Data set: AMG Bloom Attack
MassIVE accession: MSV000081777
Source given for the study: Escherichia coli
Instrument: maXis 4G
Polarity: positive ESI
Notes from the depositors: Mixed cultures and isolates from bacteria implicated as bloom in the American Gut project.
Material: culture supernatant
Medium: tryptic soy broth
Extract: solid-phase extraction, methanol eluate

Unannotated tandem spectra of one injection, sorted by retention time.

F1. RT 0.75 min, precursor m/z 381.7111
m/z: 84.044,84.080,86.098,91.054,101.071,119.049,128.080,129.064,129.102,136.045,136.075,137.080,146.096,147.044,181.097,202.087,215.138,216.145,239.150,240.135,241.135,257.123,257.159,275.104,283.153,291.172,292.130,300.180,343.233,358.714,364.192,364.680,367.211,368.198,373.192,381.713
Height: 5.57,11.86,1.68,10.09,3.63,8.10,2.58,2.11,27.15,2.05,100.00,10.21,1.70,11.34,13.94,3.05,21.83,3.29,11.59,10.60,1.67,1.99,3.74,3.90,3.26,4.07,7.76,3.62,5.70,1.94,1.72,4.63,3.11,2.64,2.04,3.20

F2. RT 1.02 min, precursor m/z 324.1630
m/z: 84.083,86.099,110.074,111.067,112.087,125.071,129.109,130.063,141.105,158.110,164.092,169.089,183.120,183.154,200.155,201.089,202.071,207.109,210.091,213.086,213.128,224.119,227.114,229.155,255.109,259.122,266.181,269.159,272.135,273.139,292.164,293.836,301.159,303.083,314.183,317.118
Height: 10.61,9.93,9.09,8.42,12.46,7.24,7.75,12.12,13.81,8.75,13.13,10.27,10.10,25.42,16.16,16.66,9.93,8.75,100.00,22.06,9.59,8.08,19.19,31.32,13.81,7.75,11.79,34.18,89.06,14.14,70.21,7.57,12.79,7.24,7.91,7.57

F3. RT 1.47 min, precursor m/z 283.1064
m/z: 84.960,105.067,116.070,118.068,129.106,136.080,138.017,139.994,146.097,157.076,158.997,169.097,182.106,189.015,210.040,211.051,236.090,238.127,240.089,254.019,267.231,267.919,268.136,281.150,283.111
Height: 7.65,7.94,15.59,5.88,5.29,4.12,6.76,7.94,6.47,4.41,8.83,4.12,7.35,4.12,5.88,5.88,7.94,5.29,14.42,7.65,4.41,8.23,5.00,16.76,100.00

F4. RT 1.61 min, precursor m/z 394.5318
m/z: 84.047,84.082,86.096,110.071,111.074,120.080,124.114,126.091,129.102,130.051,136.079,137.081,148.061,151.048,153.062,154.088,157.094,169.135,178.132,185.090,187.109,197.129,198.131,219.156,223.155,233.157,235.095,240.136,249.158,251.146,261.124,332.142,341.220,361.204,376.189,376.696
Height: 8.03,4.57,3.81,10.08,2.66,5.83,2.41,4.39,2.02,8.46,2.81,1.44,10.76,1.40,2.23,4.68,2.27,6.45,4.86,1.73,1.98,100.00,13.72,1.69,5.87,2.99,1.84,3.24,1.44,2.02,2.63,2.05,1.62,2.27,5.51,1.76

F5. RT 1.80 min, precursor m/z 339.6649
m/z: 84.083,86.100,102.049,110.071,129.103,130.050,144.082,147.072,155.996,161.074,165.023,165.078,179.086,187.140,189.074,190.063,193.075,201.152,217.077,219.089,227.096,233.106,235.081,236.086,244.081,244.131,244.174,244.802,269.060,290.107,294.189,304.107,309.133,315.070,322.113,323.119
Height: 9.31,17.71,9.61,18.92,11.41,24.33,12.01,26.42,9.61,14.11,9.91,32.74,10.51,18.92,13.82,19.21,27.93,11.11,16.82,9.61,15.32,13.51,100.00,10.51,11.11,41.43,12.61,10.51,9.91,10.81,14.71,29.42,9.31,15.32,70.85,20.72

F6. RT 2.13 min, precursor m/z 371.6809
m/z: 76.039,84.083,86.093,91.053,104.052,110.074,112.087,119.050,120.084,124.079,129.100,136.076,137.078,156.075,157.107,172.088,185.094,186.094,188.106,195.118,209.101,216.102,233.136,239.108,240.106,240.133,244.169,252.138,272.137,275.151,292.178,293.179,314.660,315.180,320.174,326.922
Height: 7.18,5.29,6.37,8.33,3.39,8.81,12.60,7.59,5.08,3.18,3.79,100.00,5.15,3.45,7.52,3.66,3.73,4.00,5.69,6.71,3.45,3.25,5.29,8.00,3.25,3.93,4.34,7.86,8.61,13.68,14.43,3.18,4.40,5.29,20.67,3.25

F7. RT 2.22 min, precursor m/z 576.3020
m/z: 84.044,101.071,110.071,120.048,120.081,130.088,148.043,155.093,166.063,175.106,185.093,207.124,217.119,226.120,229.156,235.120,245.130,249.097,266.125,267.132,312.192,314.172,315.175,331.163,332.129,350.140,363.178,376.192,405.722,419.721,420.221,428.215,468.248,514.287,573.315,576.299
Height: 9.19,6.74,26.51,24.41,14.26,5.92,12.07,25.42,6.20,8.16,11.65,10.22,39.97,6.41,38.94,23.38,17.10,8.77,29.98,5.94,6.92,100.00,18.54,23.62,11.14,27.32,16.43,26.86,6.70,25.12,11.39,25.39,13.33,7.82,10.35,49.32

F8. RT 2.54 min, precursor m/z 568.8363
m/z: 84.044,84.080,86.096,101.071,102.055,115.086,129.066,129.102,133.060,183.150,197.129,198.124,213.088,214.155,215.141,225.125,226.119,227.122,228.170,230.114,231.116,232.118,242.149,243.135,294.182,325.186,329.181,339.203,340.203,348.208,371.190,404.749,440.250,468.244,469.246,566.362
Height: 1.38,4.58,4.62,1.14,1.17,5.23,1.29,8.01,4.34,1.55,3.55,7.78,8.84,1.79,1.12,1.10,22.85,2.98,2.60,100.00,11.15,1.24,1.42,1.72,1.21,1.25,3.14,8.57,1.50,1.22,1.18,1.09,1.51,6.43,1.35,1.13

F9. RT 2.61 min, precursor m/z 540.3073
m/z: 84.043,86.096,98.059,120.083,126.055,126.090,141.102,155.117,167.117,169.133,183.114,183.149,195.112,197.126,200.139,201.141,211.145,215.139,216.141,228.135,229.134,230.114,294.180,308.197,312.192,316.188,319.679,325.185,359.200,391.233,409.242,417.739,418.241,440.250,537.303,538.303
Height: 2.14,19.29,2.16,2.17,4.62,2.18,6.55,12.10,2.33,3.11,5.80,12.99,5.05,2.06,67.33,8.07,7.88,100.00,12.57,17.68,2.04,3.71,4.73,8.83,2.72,8.14,2.13,2.59,2.70,3.23,5.94,13.59,6.93,2.08,7.93,2.41

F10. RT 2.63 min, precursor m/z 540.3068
m/z: 84.044,86.096,98.059,120.080,126.054,126.092,141.102,155.118,167.117,169.132,183.112,183.148,184.154,195.112,200.139,201.138,211.145,215.139,216.141,217.137,228.134,229.145,230.114,294.180,308.195,312.190,316.186,319.680,325.188,391.231,409.245,417.737,418.242,440.249,537.301,538.308
Height: 4.49,21.64,3.81,2.25,4.96,2.51,10.46,13.50,3.79,3.13,9.55,12.12,2.71,6.70,60.45,8.49,9.33,100.00,11.33,2.31,15.15,3.10,3.36,4.35,8.37,3.90,6.68,2.93,3.51,3.44,5.50,9.03,5.22,2.17,8.40,2.58

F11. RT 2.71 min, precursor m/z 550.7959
m/z: 86.097,116.071,119.049,120.081,127.087,133.062,136.077,137.079,155.083,156.086,183.151,184.153,188.145,213.088,217.134,218.138,230.115,231.118,232.124,235.146,236.150,240.172,245.131,252.136,263.142,264.144,269.163,337.228,338.230,360.192,365.221,366.221,399.203,400.207,479.270,512.286
Height: 2.29,2.84,1.85,7.04,7.65,6.29,35.72,2.54,23.95,2.46,11.78,1.81,1.59,10.73,15.98,2.91,100.00,10.94,1.31,17.98,2.43,4.22,9.72,4.62,8.66,1.50,1.34,15.56,3.54,4.27,20.46,4.79,3.94,1.55,1.42,1.63

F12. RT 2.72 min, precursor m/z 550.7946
m/z: 86.097,116.071,120.081,127.087,133.061,136.076,137.079,138.128,155.082,156.084,183.150,213.088,217.135,218.139,230.115,231.118,232.120,233.127,235.146,236.148,240.172,245.130,252.137,263.141,264.142,302.151,337.225,338.226,360.192,365.220,366.224,379.699,399.206,400.211,464.285,512.286
Height: 2.33,1.51,4.69,7.32,4.93,32.23,4.86,1.42,23.45,1.57,11.07,11.83,17.32,3.13,100.00,9.80,1.53,1.83,18.84,2.65,4.28,8.94,4.79,8.28,1.62,1.30,14.71,2.29,4.78,16.96,4.14,1.57,3.48,1.45,1.57,1.55

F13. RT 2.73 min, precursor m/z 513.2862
m/z: 84.044,86.096,98.060,101.071,120.081,126.055,148.061,167.118,171.149,172.152,181.098,195.113,199.110,199.145,200.148,209.092,217.134,218.139,227.103,233.164,245.114,246.117,247.119,292.167,318.181,342.182,343.184,355.162,358.214,427.271,453.215,455.266,456.269,472.292,473.296,486.269
Height: 6.50,3.85,2.33,4.19,14.42,4.25,2.13,2.35,28.15,2.74,1.74,5.33,2.12,14.48,1.67,2.92,11.71,1.67,5.98,1.44,100.00,11.94,1.48,5.19,2.44,10.25,1.90,2.14,1.86,2.99,1.31,12.73,3.85,5.50,1.40,2.93

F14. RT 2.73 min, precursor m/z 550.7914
m/z: 86.097,116.072,119.049,120.080,127.086,133.061,136.075,137.078,155.081,156.085,183.149,213.087,217.134,218.139,229.151,230.114,231.116,235.144,236.146,240.171,245.128,246.132,252.134,261.124,263.139,264.143,302.151,337.223,338.224,360.191,365.219,366.221,399.202,464.287,496.252,507.258
Height: 3.66,3.76,2.24,6.63,4.97,6.27,36.50,2.67,23.25,1.69,11.74,10.18,17.52,2.36,1.31,100.00,13.12,18.52,1.91,4.23,9.48,1.50,4.73,1.34,11.00,1.67,1.53,14.14,2.32,3.70,21.73,3.23,3.86,1.38,1.36,1.79

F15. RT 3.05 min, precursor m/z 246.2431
m/z: 88.075,93.074,98.057,120.075,141.069,154.075,156.083,172.105,181.100,197.128,200.087,200.207,203.039,213.881,215.072,217.139,228.226,229.236,243.119,246.245
Height: 4.48,3.02,2.10,4.76,1.74,7.87,2.47,3.02,2.65,4.21,3.57,2.65,1.83,3.02,2.56,1.83,3.38,2.29,3.11,100.00

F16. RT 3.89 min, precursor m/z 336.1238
m/z: 84.959,132.983,168.116,168.996,184.877,208.950,211.083,235.049,235.154,251.111,255.044,260.143,268.761,288.135,291.018,300.103,303.124,309.147,313.063,314.107,315.082,331.115,336.119
Height: 8.59,9.28,9.62,7.56,3.78,7.56,9.62,7.90,12.72,7.21,6.53,6.19,4.12,7.21,9.97,8.59,6.87,6.53,3.78,6.19,6.19,19.59,100.00

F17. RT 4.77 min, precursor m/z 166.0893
m/z: 78.931,107.051,119.075,120.057,120.080,120.982,123.084,143.993,151.059,166.086
Height: 3.68,8.42,5.26,11.32,100.00,13.16,4.47,8.95,7.37,15.26

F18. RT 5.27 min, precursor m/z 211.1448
m/z: 86.098,98.058,99.938,114.092,115.023,128.986,133.035,138.145,154.081,167.000,167.132,167.146,167.908,183.147,193.139,194.114,211.146
Height: 29.83,16.14,4.89,11.00,3.91,4.16,5.38,3.91,15.16,4.64,3.91,4.64,2.93,5.38,12.23,4.89,100.00

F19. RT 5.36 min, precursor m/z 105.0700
m/z: 79.056,105.069
Height: 15.10,100.00

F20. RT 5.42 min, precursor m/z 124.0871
m/z: 75.947,106.072,124.085
Height: 10.13,41.36,100.00

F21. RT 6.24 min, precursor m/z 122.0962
m/z: 105.069,122.097
Height: 100.00,14.23

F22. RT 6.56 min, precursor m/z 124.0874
m/z: 79.054,106.074,107.921,108.012,124.088
Height: 9.79,19.23,9.09,6.64,100.00

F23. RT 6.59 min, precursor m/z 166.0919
m/z: 120.081,123.064,124.084,125.084,139.083
Height: 100.00,8.33,24.30,10.77,11.11

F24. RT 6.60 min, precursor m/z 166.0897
m/z: 98.080,120.081,121.088,124.076,124.088,131.050,139.124,142.960,148.085,149.058,166.086
Height: 6.35,100.00,17.13,5.52,9.12,6.35,4.42,7.18,6.90,9.67,19.34

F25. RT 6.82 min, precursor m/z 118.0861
m/z: 76.932,94.945,103.942,118.088
Height: 4.98,11.07,3.69,100.00

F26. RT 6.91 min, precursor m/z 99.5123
m/z: 88.004,97.009
Height: 18.59,100.00

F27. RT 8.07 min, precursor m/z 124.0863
m/z: 123.067,123.090,124.038,124.086
Height: 5.03,13.32,3.25,100.00

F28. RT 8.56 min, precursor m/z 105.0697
m/z: 103.052,105.070
Height: 6.49,100.00

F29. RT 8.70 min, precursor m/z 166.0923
m/z: 84.043,120.081,124.088,125.082,131.046,147.091,148.084,148.946,149.061,166.096
Height: 17.10,100.00,74.37,7.81,11.90,8.55,6.69,5.20,23.79,94.78

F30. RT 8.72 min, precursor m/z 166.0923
m/z: 81.059,94.028,103.045,107.064,108.061,110.084,117.955,120.081,121.082,123.090,124.088,125.077,148.083,148.954,154.956
Height: 10.43,7.83,11.73,12.60,10.43,9.56,7.83,100.00,6.95,8.26,73.00,13.48,9.56,7.83,12.17

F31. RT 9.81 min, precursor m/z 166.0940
m/z: 107.060,120.079,124.087,124.932,125.072,126.076,135.082,149.047,149.101,166.096
Height: 16.17,43.82,100.00,4.68,17.87,8.94,9.36,8.51,13.62,88.53

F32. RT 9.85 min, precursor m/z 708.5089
m/z: 147.114,251.045,307.109,327.078,328.083,383.137,384.145,439.201,440.208,441.207,495.265,496.268,497.277,551.326,552.332,607.387,608.392,609.393,663.305,663.451,664.455,665.458,706.470,708.506
Height: 1.94,7.95,1.05,16.13,4.69,11.83,2.67,19.78,5.14,1.49,35.57,10.26,2.27,10.37,2.94,25.39,8.37,2.02,1.11,100.00,40.67,8.04,1.24,6.27

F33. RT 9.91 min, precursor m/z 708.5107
m/z: 147.101,158.967,163.003,206.896,244.850,251.048,284.827,293.074,326.881,327.077,328.074,366.728,383.139,403.019,439.206,440.201,495.144,495.202,495.265,496.225,496.269,497.278,551.347,592.787,607.390,608.390,609.396,663.316,663.447,664.393,664.458,665.449,667.660,706.143,706.811,708.514
Height: 3.35,3.23,3.93,3.46,3.12,6.81,3.35,3.00,4.50,24.37,6.46,4.16,19.75,3.00,31.18,12.01,4.39,5.89,67.53,6.12,27.59,4.39,5.08,3.81,25.29,12.13,3.93,3.58,100.00,4.39,46.07,12.93,4.39,3.46,3.00,9.81

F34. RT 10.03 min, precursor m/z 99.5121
m/z: 74.938,79.000,83.996,87.007,88.005,89.003,92.116,92.946,94.942,96.014,97.009,98.007
Height: 2.56,6.45,2.85,2.28,23.72,7.50,1.04,2.47,1.90,5.22,100.00,5.79

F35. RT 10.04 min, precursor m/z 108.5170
m/z: 78.000,82.021,84.995,86.005,86.963,87.004,88.002,89.001,95.006,95.061,96.009,97.009,97.952,98.007,99.008,105.015,105.031,106.015,107.016
Height: 6.63,1.68,2.77,12.41,1.34,35.64,11.16,2.10,3.02,2.10,100.00,35.64,2.68,6.71,1.85,6.29,3.44,25.51,4.19

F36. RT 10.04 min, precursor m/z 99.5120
m/z: 74.935,78.999,87.003,88.005,88.022,89.004,89.935,90.944,92.949,96.007,97.009,98.008
Height: 1.99,5.58,12.01,23.79,4.51,4.90,1.53,3.14,4.51,8.65,100.00,24.49

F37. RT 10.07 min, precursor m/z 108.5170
m/z: 78.000,86.007,87.004,90.945,95.012,95.035,96.009,97.006,98.013,99.011,99.948,99.997,100.942,104.015,105.015,106.008
Height: 3.07,5.75,88.48,3.74,10.55,2.11,100.00,11.02,1.92,6.23,1.73,1.63,2.78,2.88,17.93,3.74

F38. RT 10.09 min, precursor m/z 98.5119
m/z: 78.000,78.999,82.996,86.006,86.934,87.004,87.053,87.085,88.025,89.939,90.947,95.012,96.009,96.035,96.113,96.978,97.011
Height: 9.23,2.14,1.26,4.89,2.31,79.59,1.48,1.48,1.32,1.10,8.47,14.18,100.00,2.14,1.26,1.48,11.88

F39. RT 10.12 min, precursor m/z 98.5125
m/z: 78.000,86.007,87.005,87.087,87.988,90.947,95.010,95.095,96.010,96.127
Height: 5.48,3.39,82.18,1.57,1.15,2.14,6.05,1.30,100.00,1.36

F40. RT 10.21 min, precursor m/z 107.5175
m/z: 77.995,85.006,86.005,87.004,90.948,95.012,96.009,96.077,97.951,98.005,99.011
Height: 14.72,9.06,100.00,78.12,8.30,71.68,86.43,11.32,9.44,9.06,12.83
